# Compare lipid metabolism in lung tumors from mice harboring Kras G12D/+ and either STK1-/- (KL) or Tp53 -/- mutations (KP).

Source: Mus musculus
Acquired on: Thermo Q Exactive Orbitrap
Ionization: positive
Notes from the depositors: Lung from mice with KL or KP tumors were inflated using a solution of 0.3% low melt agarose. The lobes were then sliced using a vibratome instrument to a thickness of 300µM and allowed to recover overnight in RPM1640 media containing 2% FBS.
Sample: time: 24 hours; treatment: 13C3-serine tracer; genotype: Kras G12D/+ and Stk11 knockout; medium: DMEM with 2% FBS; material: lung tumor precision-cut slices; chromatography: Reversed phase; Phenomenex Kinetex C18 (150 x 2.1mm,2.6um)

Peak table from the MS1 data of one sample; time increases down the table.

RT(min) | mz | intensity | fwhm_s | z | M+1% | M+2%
13.81 | 599.503 | 2.4e6 | 7 | - | - | -
13.81 | 889.827 | 2.1e6 | 12 | - | - | -
13.81 | 859.795 | 1.6e6 | 18 | 1 | 39 | -
13.81 | 928.776 | 9.5e5 | 13 | - | - | -
13.81 | 688.621 | 7.7e5 | 4 | - | - | -
13.81 | 891.834 | 7.2e5 | 12 | - | - | -
13.81 | 729.638 | 6.8e5 | 14 | - | - | -
13.81 | 1028.790 | 4.2e6 | 6 | 1 | 64 | 24
13.81 | 732.590 | 1.2e6 | 7 | - | - | -
13.81 | 730.538 | 7.7e5 | 29 | - | - | -
13.82 | 808.622 | 4.4e6 | 13 | 1 | 59 | -
13.83 | 837.765 | 8.1e6 | 15 | 1 | 53 | 19
13.83 | 834.755 | 3.5e6 | 16 | 1 | 61 | -
13.83 | 881.739 | 2.2e6 | 13 | 1 | 35 | -
13.83 | 954.751 | 1.6e6 | 15 | - | - | -
13.83 | 728.634 | 1.4e6 | 14 | - | - | -
13.83 | 636.620 | 1.3e6 | 6 | - | - | -
13.83 | 896.710 | 1.2e6 | 14 | 1 | 79 | -
13.83 | 914.662 | 9.8e5 | 8 | - | - | -
13.83 | 600.506 | 9.2e5 | 8 | - | - | -
13.83 | 772.666 | 8.5e5 | 10 | - | - | -
13.83 | 672.565 | 8.1e5 | 5 | - | - | -
13.83 | 757.555 | 7.3e5 | 18 | - | - | -
13.83 | 890.831 | 7.3e5 | 12 | - | - | -
13.84 | 617.606 | 4.2e6 | 6 | 1 | 19 | -
13.84 | 976.766 | 2.9e6 | 5 | 1 | 73 | 62
13.84 | 772.274 | 2.6e6 | 6 | 1 | 58 | -
13.84 | 884.810 | 2.1e6 | 17 | - | - | -
13.84 | 655.621 | 1.3e6 | 6 | - | - | -
13.84 | 951.822 | 1.1e6 | 14 | - | - | -
13.84 | 1004.866 | 1.1e6 | 13 | - | - | -
13.84 | 774.637 | 1.0e6 | 10 | 1 | 69 | -
13.84 | 815.554 | 9.3e5 | 18 | - | - | -
13.84 | 952.745 | 9.3e5 | 15 | - | - | -
13.84 | 953.828 | 9.3e5 | 19 | - | - | -
13.84 | 694.611 | 8.6e5 | 6 | - | - | -
13.84 | 993.753 | 8.1e5 | 5 | - | - | -
13.84 | 920.771 | 7.4e5 | 7 | - | - | -
13.85 | 672.629 | 5.2e6 | 6 | 1 | 40 | -
13.85 | 877.726 | 3.6e6 | 12 | 1 | 49 | 23
